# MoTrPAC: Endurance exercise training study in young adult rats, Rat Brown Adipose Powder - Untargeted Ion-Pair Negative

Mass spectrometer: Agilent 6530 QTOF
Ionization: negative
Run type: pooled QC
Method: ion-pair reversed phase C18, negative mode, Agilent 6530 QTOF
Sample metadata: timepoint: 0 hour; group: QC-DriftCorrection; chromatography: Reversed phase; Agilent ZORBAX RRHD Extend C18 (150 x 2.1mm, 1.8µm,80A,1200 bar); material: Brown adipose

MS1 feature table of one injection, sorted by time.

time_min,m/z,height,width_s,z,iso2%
15.68,774.565,3.1e3,6,-,-
15.68,463.141,2.7e3,7,1,-
15.68,775.566,2.5e3,4,-,-
15.68,531.191,2.5e3,6,-,-
15.68,1057.145,2.3e3,8,-,-
15.68,850.253,1.8e3,5,-,-
15.70,299.259,9.3e3,5,1,-
15.70,461.144,8.0e3,7,-,-
15.70,402.297,3.2e3,20,-,-
15.70,528.216,2.8e3,6,-,-
15.70,1122.995,2.7e3,19,1,-
15.70,765.273,2.2e3,5,-,-
15.70,821.034,1.9e3,22,-,-
15.72,401.898,8.4e3,23,-,-
15.72,1081.719,8.2e3,19,1,-
15.72,1166.696,6.3e3,17,-,-
15.72,231.943,4.7e3,23,-,-
15.72,328.198,3.8e3,56,-,-
15.72,953.041,2.9e3,9,-,-
15.72,566.101,2.6e3,22,-,-
15.72,416.284,2.6e3,5,-,-
15.72,1038.018,2.3e3,21,-,-
15.72,567.342,2.1e3,9,-,-
15.73,911.764,9.5e3,21,1,8
15.73,631.472,3.0e3,4,-,-
15.73,868.063,2.7e3,22,-,-
15.73,481.124,2.1e3,25,-,-
15.73,626.350,1.9e3,6,-,-
15.75,820.220,2.4e3,7,-,-
15.77,543.341,8.8e3,7,-,-
15.77,414.226,8.7e3,5,1,-
15.77,411.252,6.7e3,6,1,-
15.77,565.288,5.9e3,5,1,-
15.77,540.367,3.8e3,7,1,-
15.77,650.266,3.1e3,6,1,-
15.77,384.312,3.1e3,6,1,-
15.77,802.598,2.9e3,5,1,-
15.77,735.243,2.7e3,6,-,-
15.77,706.312,2.6e3,6,1,-
15.77,905.197,2.2e3,5,-,-
15.77,798.274,1.9e3,6,-,-
15.77,883.254,1.8e3,4,-,-
15.78,852.614,4.0e3,4,1,-
15.78,805.439,3.9e3,5,1,-
15.78,390.311,1.9e3,7,-,-
15.80,1180.194,7.8e3,7,1,15
15.80,1108.716,5.7e3,5,1,32
15.80,664.383,4.1e3,6,1,-
15.80,667.355,3.8e3,7,-,-
15.80,1193.693,3.4e3,5,1,-
15.83,415.308,7.2e3,6,1,-
15.83,472.242,2.1e3,6,-,-
15.85,974.383,3.7e3,6,1,-
15.85,495.139,1.9e3,23,-,-
15.87,602.349,6.0e3,5,1,21
15.87,569.359,4.8e3,7,1,-
15.87,596.354,2.3e3,5,1,-
15.87,566.380,2.1e3,8,-,-
15.88,996.741,9.6e3,21,1,-
15.88,610.373,3.9e3,7,1,-
15.88,701.401,2.1e3,4,1,-
15.88,736.056,1.8e3,24,-,-
15.90,715.416,5.6e3,6,1,-
15.90,250.144,2.5e3,5,-,-
15.90,712.439,2.5e3,6,-,-
15.90,651.078,2.4e3,23,-,-
15.90,755.447,2.2e3,5,1,-
15.90,800.392,1.9e3,5,1,-
15.92,1084.196,3.4e3,5,-,-
15.92,1169.174,2.8e3,4,-,-
15.92,450.299,2.5e3,6,-,-
15.93,1032.368,9.8e3,8,1,19
15.93,744.287,7.9e3,5,-,-
15.93,829.265,5.9e3,5,1,-
15.93,914.242,5.0e3,4,-,-
15.93,390.226,4.9e3,6,-,-
15.93,387.251,4.1e3,6,1,-
15.93,999.221,3.7e3,5,1,-
15.93,1054.351,3.5e3,6,-,-
15.93,489.355,2.4e3,8,1,-
15.93,823.613,1.8e3,41,-,-
15.95,905.197,8.7e3,4,1,-
15.95,990.173,6.2e3,4,1,-
15.95,1075.150,5.2e3,4,-,-
15.95,970.670,3.6e3,4,1,-
15.95,486.380,3.5e3,7,-,-
15.95,1160.130,3.3e3,4,-,-
15.95,487.382,2.1e3,5,-,-
15.95,1153.562,2.0e3,4,-,-
15.97,961.626,8.3e3,5,1,-
15.97,1173.628,5.8e3,5,1,23
15.97,983.609,3.8e3,4,-,-
15.97,828.612,3.2e3,10,1,-
15.98,562.356,5.5e3,10,1,-
15.98,543.306,4.0e3,6,-,-
15.98,1075.714,3.9e3,6,1,23
15.98,647.290,2.7e3,5,1,-
15.98,500.263,2.4e3,7,-,-
15.98,644.318,2.1e3,5,1,-
16.00,415.307,6.9e3,5,-,-
16.00,835.548,3.9e3,5,1,-
16.00,752.333,3.6e3,11,-,-
16.00,1187.742,3.2e3,5,1,-
16.00,834.533,3.1e3,12,-,-
16.02,568.362,8.9e3,5,1,8
16.02,1190.720,4.7e3,7,1,25
16.02,749.358,4.7e3,7,1,-
16.02,143.991,3.4e3,11,-,-
16.02,437.268,3.2e3,8,1,-
16.02,746.383,2.9e3,7,-,-
16.02,610.405,2.1e3,6,-,-
16.03,355.264,5.2e3,5,1,-
16.03,558.331,3.2e3,10,1,49
16.03,848.546,2.7e3,14,-,-
16.03,494.326,2.6e3,10,-,-
16.03,523.327,2.1e3,7,-,-
16.05,434.170,1.9e3,8,-,-
16.07,863.575,9.7e3,6,1,15
16.07,506.325,4.8e3,5,1,-
16.07,945.578,2.0e3,6,1,-
16.08,422.214,8.8e3,7,1,-
16.08,419.240,6.8e3,7,1,-
16.08,1056.817,3.6e3,6,1,33
16.08,425.188,3.5e3,9,1,-
16.08,948.551,2.3e3,5,1,-
16.10,615.458,5.5e3,5,1,16
16.10,437.144,4.5e3,7,1,52
16.10,130.944,3.6e3,48,-,-
16.10,811.676,3.5e3,5,1,-
16.10,618.432,3.4e3,5,1,-
16.12,611.368,5.6e3,8,-,-
16.12,608.393,4.5e3,6,1,-
16.12,549.344,2.5e3,6,1,-
16.13,1180.195,9.1e3,15,1,14
16.13,612.360,3.4e3,6,1,-
16.17,537.488,6.4e3,5,1,-
16.17,559.471,4.2e3,5,1,-
16.17,1051.518,1.9e3,16,1,-
16.18,732.455,5.0e3,6,1,14
16.20,416.242,6.7e3,6,1,-
16.20,413.268,5.1e3,6,1,-
16.20,494.304,4.7e3,12,-,-
16.20,669.460,4.1e3,7,-,-
16.20,854.628,4.0e3,5,1,-
16.20,886.611,3.1e3,6,1,-
16.20,889.589,2.7e3,7,1,-
16.20,717.506,2.0e3,4,-,-
16.21,448.229,9.8e3,7,1,-
16.21,667.489,8.7e3,5,1,-
16.21,670.462,8.0e3,6,1,-
16.21,445.254,7.1e3,7,1,-
16.21,463.160,6.6e3,7,1,44
16.21,451.203,4.9e3,7,1,-
16.21,611.543,3.8e3,8,1,-
16.21,533.206,2.6e3,5,-,-
16.21,460.186,2.2e3,8,-,-
16.21,530.233,2.0e3,7,-,-
16.23,889.724,4.4e3,5,1,-
16.25,771.479,2.7e3,10,1,-
16.28,596.394,5.1e3,6,-,-
16.28,600.370,3.6e3,8,-,-
16.30,549.292,8.0e3,5,1,-
16.30,634.271,5.2e3,7,1,12
16.30,719.248,5.2e3,7,1,-
16.30,804.224,4.8e3,6,1,-
16.30,889.203,3.6e3,6,1,-
16.30,1059.158,2.7e3,7,-,-
16.30,1144.136,2.2e3,5,1,-
16.31,578.350,3.2e3,7,-,-
16.31,974.180,2.8e3,7,-,-
16.33,373.297,2.6e3,6,-,-
16.36,569.357,2.3e3,12,-,-
16.38,566.383,1.9e3,7,-,-
16.40,492.320,2.5e3,14,-,-
16.40,708.328,2.4e3,7,-,-
16.40,391.290,2.2e3,5,-,-
16.41,445.369,8.7e3,6,1,-
16.41,580.117,1.9e3,14,-,-
16.43,596.393,5.3e3,8,1,12
16.43,443.247,2.8e3,7,1,-
16.43,481.123,2.3e3,34,-,-
16.43,506.242,2.1e3,6,1,-
16.45,389.267,4.6e3,7,1,-
16.45,392.242,4.0e3,6,1,-
16.45,467.288,3.5e3,6,1,20
16.45,854.300,2.8e3,7,1,-
16.45,684.345,2.7e3,8,1,-
16.45,386.327,2.5e3,7,-,-
16.45,444.317,2.2e3,6,-,-
16.45,769.323,1.9e3,8,1,-
16.46,911.765,9.6e3,83,1,-
16.46,939.278,1.9e3,7,1,-
16.46,847.521,1.8e3,13,-,-
16.48,1122.996,2.8e3,56,-,-
16.48,1038.018,2.8e3,82,-,-
16.50,495.304,1.9e3,31,-,-
16.51,868.064,2.8e3,60,-,-
16.51,357.280,2.6e3,9,-,-
16.51,354.226,2.4e3,6,-,-
16.53,665.094,2.4e3,44,1,-
16.53,351.252,2.2e3,6,-,-
16.55,1081.719,8.4e3,80,-,-
16.55,651.079,2.6e3,45,1,-
16.58,493.327,1.8e3,7,-,-
16.60,748.487,3.3e3,10,1,-
16.60,716.460,2.6e3,10,1,-
16.60,848.562,2.4e3,12,-,-
16.60,494.328,2.0e3,5,-,-
16.61,571.373,3.2e3,8,1,-
16.61,1106.472,1.8e3,64,-,-
16.63,851.540,8.1e3,31,1,17
16.66,295.264,8.1e3,7,1,-
16.66,572.313,2.6e3,9,1,37
16.68,494.302,3.5e3,13,-,-
16.70,231.943,4.7e3,83,-,-
16.73,884.612,2.1e3,14,-,-
16.73,772.513,1.9e3,29,-,-
16.75,417.322,9.3e3,6,1,-
16.76,763.582,7.2e3,15,-,-
16.76,544.281,4.5e3,47,-,-
16.81,333.280,4.0e3,8,1,-
16.81,848.538,3.3e3,8,-,-
16.83,721.315,7.7e3,6,1,13
16.83,847.566,3.6e3,8,-,-
16.83,976.246,3.2e3,7,1,-
16.83,1146.200,2.2e3,7,1,-
16.83,633.362,1.8e3,6,-,-
16.85,806.291,5.7e3,7,1,14
16.85,891.270,4.3e3,7,1,-
16.85,1061.226,3.1e3,6,1,-
16.85,545.282,1.8e3,43,-,-
16.88,369.301,2.1e3,6,-,-
16.90,580.383,2.0e3,11,1,-
16.93,577.375,6.2e3,8,1,-
16.93,484.277,2.8e3,9,1,-
16.93,610.409,2.2e3,9,1,-
16.95,613.384,6.3e3,8,-,-
16.95,662.353,2.3e3,7,-,-
16.95,792.521,2.1e3,22,-,-
16.95,626.548,2.0e3,44,-,-
16.96,793.534,1.9e3,11,-,-
17.00,495.140,2.0e3,14,-,-
17.03,463.289,5.0e3,7,-,-
17.03,359.296,3.2e3,5,-,-
17.03,535.223,2.4e3,8,-,-
17.05,923.507,8.0e3,6,1,20
17.05,465.175,6.7e3,8,1,43
17.05,674.496,4.9e3,6,-,-
17.05,613.559,4.7e3,8,1,-
17.05,895.771,3.6e3,6,1,-
17.05,1011.859,3.4e3,13,1,55
17.06,671.521,6.8e3,6,1,-
17.06,447.271,6.8e3,8,1,-
17.06,453.219,5.8e3,7,1,-
17.06,983.816,3.2e3,8,1,-
17.06,945.493,2.1e3,7,-,-
17.08,1029.875,3.6e3,9,1,52
17.08,532.249,2.5e3,8,-,-
17.11,788.546,2.0e3,28,-,-
17.13,593.551,4.1e3,6,-,-
17.13,572.313,3.9e3,8,1,22
17.13,594.555,2.6e3,5,-,-
17.15,615.534,3.7e3,5,1,-
17.16,394.257,9.9e3,7,1,-
17.16,977.911,7.4e3,7,1,45
17.16,605.405,2.3e3,8,1,-
17.16,473.285,2.1e3,6,-,-
17.16,619.567,2.0e3,4,1,-
17.16,476.261,1.8e3,7,-,-
17.18,668.401,4.2e3,7,1,-
17.20,352.245,2.0e3,35,-,-
17.23,383.316,1.9e3,10,-,-
17.25,780.559,3.2e3,14,-,-
17.26,409.310,7.1e3,6,1,-
17.26,945.488,4.9e3,7,-,-
17.26,1030.465,2.5e3,7,1,-
17.28,313.170,1.9e3,33,-,-
17.30,463.289,9.7e3,7,1,12
17.30,606.379,7.8e3,6,1,17
17.30,590.444,1.9e3,5,1,-
17.31,684.396,5.2e3,7,1,-
17.31,446.331,3.5e3,7,-,-
17.31,621.401,3.4e3,6,1,-
17.31,373.311,2.4e3,8,-,-
17.33,477.306,2.1e3,9,-,-
17.35,901.578,1.9e3,17,-,-
17.36,472.346,5.8e3,6,1,-
17.36,886.584,2.3e3,42,-,-
17.38,774.530,1.9e3,15,-,-
17.38,799.685,1.8e3,23,-,-
17.40,734.622,2.4e3,21,-,-
17.43,763.581,9.0e3,37,-,-
